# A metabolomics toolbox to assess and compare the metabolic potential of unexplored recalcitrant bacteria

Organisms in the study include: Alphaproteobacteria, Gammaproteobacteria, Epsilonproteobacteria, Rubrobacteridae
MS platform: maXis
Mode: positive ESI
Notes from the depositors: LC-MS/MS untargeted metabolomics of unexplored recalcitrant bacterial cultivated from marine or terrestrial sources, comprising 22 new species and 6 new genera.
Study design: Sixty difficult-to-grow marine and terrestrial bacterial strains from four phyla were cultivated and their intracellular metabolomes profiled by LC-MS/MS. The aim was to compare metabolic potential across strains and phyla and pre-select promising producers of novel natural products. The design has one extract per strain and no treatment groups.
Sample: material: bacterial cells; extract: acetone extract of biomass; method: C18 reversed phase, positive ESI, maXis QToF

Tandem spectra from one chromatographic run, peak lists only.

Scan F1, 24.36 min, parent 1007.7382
725.4835 1
727.4971 1
1007.7386 100

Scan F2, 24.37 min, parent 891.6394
551.3055 2
889.6970 27
891.6400 100

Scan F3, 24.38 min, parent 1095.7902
813.5349 3
814.5381 1
815.5497 3
816.5534 1
885.5568 1
887.5727 1
1095.7926 100

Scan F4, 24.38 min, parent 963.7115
683.4694 1
963.7124 100

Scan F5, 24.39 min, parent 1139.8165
577.3213 1
815.5476 1
857.5601 5
858.5652 2
859.5751 5
860.5787 2
929.5826 1
931.5961 1
1139.8164 100

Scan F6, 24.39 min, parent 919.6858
917.6560 1
919.6864 100

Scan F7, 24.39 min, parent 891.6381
551.3040 1
889.6954 34
891.6389 100

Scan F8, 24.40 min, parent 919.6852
919.6857 100

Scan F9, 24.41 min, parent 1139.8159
577.3191 1
857.5614 4
858.5632 2
859.5756 5
860.5795 2
861.5818 1
929.5806 1
931.5961 1
1139.8168 100

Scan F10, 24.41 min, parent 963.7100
961.6861 1
963.7122 100

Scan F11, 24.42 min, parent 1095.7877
533.2938 1
771.5206 1
813.5345 4
814.5369 2
815.5490 5
816.5535 2
817.5560 1
885.5545 1
886.5598 1
887.5696 1
899.5739 1
1095.7905 100

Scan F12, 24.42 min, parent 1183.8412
621.3445 1
901.5878 5
902.5916 2
903.6027 5
904.6067 2
905.6099 1
973.6063 1
975.6220 1
1181.8807 1
1183.8433 100

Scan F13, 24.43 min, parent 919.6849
919.6854 100

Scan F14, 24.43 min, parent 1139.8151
577.3192 1
857.5599 3
858.5626 2
859.5744 4
860.5778 2
929.5817 1
931.5967 1
1139.8162 100

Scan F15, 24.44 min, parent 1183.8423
621.3453 1
901.5867 5
902.5909 2
903.6018 6
904.6053 3
905.6074 1
973.6110 1
975.6223 1
1183.8431 100

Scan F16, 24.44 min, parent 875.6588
875.6588 100

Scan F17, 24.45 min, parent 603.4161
281.2490 1
309.2788 1
603.4163 100

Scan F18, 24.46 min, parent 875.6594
875.6579 100

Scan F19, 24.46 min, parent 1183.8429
621.3466 1
901.5865 5
902.5914 3
903.6022 5
904.6066 3
905.6091 1
973.6100 1
975.6226 1
1183.8438 100

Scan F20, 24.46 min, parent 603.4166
309.2802 1
603.4165 100

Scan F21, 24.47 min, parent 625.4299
624.4241 1
624.4506 3
624.9507 2
625.4291 100

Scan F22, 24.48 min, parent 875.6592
875.6599 100

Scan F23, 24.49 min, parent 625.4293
624.4520 2
624.9542 1
625.4293 100

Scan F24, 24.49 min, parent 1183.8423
621.3450 1
901.5870 5
902.5885 2
903.6000 6
904.6042 3
905.6078 1
973.6080 1
975.6205 1
1181.8831 1
1183.8422 100

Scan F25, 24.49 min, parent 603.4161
283.2619 1
307.2629 1
309.2791 1
603.4159 100

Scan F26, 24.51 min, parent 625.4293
309.2801 1
625.4297 100

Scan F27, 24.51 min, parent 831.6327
831.6327 100

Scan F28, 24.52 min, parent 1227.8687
945.6126 4
946.6163 2
947.6266 5
948.6330 2
949.6319 1
1227.8685 100

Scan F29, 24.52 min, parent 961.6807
595.3296 1
667.3533 1
755.4913 1
961.6807 100

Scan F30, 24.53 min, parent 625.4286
624.4498 1
624.9496 1
625.4281 100

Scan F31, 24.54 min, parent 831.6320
831.6317 100

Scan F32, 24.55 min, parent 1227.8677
945.6096 4
946.6160 2
947.6252 4
948.6310 2
949.6339 1
1017.6348 1
1227.8678 100

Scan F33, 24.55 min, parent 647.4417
612.4211 1
647.4423 100

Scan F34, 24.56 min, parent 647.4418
646.4364 1
646.4625 1
646.9365 1
646.9639 1
647.4418 100

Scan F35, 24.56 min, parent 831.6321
831.6326 100

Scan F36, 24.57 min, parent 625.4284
307.2647 1
309.2797 1
625.4299 100

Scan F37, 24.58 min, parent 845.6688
845.6705 100

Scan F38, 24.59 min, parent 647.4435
646.4640 1
646.9659 1
647.4437 100
647.7900 1

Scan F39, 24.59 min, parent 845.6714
845.6713 100

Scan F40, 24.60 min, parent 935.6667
595.3314 1
596.3337 1
647.4434 1
647.9453 1
933.7240 3
935.6663 100

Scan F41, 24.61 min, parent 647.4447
309.2813 1
647.4436 100

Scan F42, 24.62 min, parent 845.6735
845.6717 100

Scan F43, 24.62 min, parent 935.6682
595.3322 2
933.7227 2
935.6664 100

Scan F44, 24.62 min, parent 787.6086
647.9456 1
785.5869 1
787.6078 100

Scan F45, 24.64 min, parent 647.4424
309.2806 1
647.4435 100

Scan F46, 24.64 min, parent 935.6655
595.3319 2
933.7230 1
935.6671 100

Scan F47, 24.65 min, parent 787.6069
786.5447 1
787.5223 1
787.6074 100

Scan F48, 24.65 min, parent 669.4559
634.4368 2
634.9382 1
635.4395 1
669.4570 100

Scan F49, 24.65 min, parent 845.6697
843.6193 1
845.6710 100

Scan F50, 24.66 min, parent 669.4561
634.4346 1
634.9343 1
669.4556 100

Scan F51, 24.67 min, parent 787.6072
669.4560 1
669.9568 1
785.5818 1
786.0542 1
787.6075 100

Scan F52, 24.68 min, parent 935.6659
595.3305 2
596.3358 1
915.9536 1
933.7246 1
935.6674 100

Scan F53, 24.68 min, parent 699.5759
634.4366 1
647.4460 1
647.9454 1
665.4528 2
665.9564 2
666.4581 1
669.4575 25
669.9586 6
697.4982 3
698.0009 3
699.5770 100

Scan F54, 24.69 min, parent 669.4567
309.2805 1
669.4563 100

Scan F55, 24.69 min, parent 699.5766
647.4427 1
665.4528 2
665.9549 1
669.4557 24
669.9585 5
697.4973 2
698.0007 2
699.5749 100

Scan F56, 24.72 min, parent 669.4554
307.2650 1
309.2801 1
669.4565 100

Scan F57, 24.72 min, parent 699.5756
647.4440 1
665.4548 2
665.9546 1
669.4567 20
669.9587 5
697.4990 2
697.9985 2
699.5760 100

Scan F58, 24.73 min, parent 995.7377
669.4579 1
727.4971 1
992.7660 2
993.7708 3
995.7394 100

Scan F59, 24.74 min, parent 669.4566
309.2809 1
667.5500 1
669.4568 100

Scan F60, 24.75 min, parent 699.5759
647.4413 1
647.9444 1
664.4404 1
664.9410 1
665.4538 2
665.9545 2
666.4584 1
669.4564 18
669.9566 4
697.4993 3
697.9995 3
699.5762 100
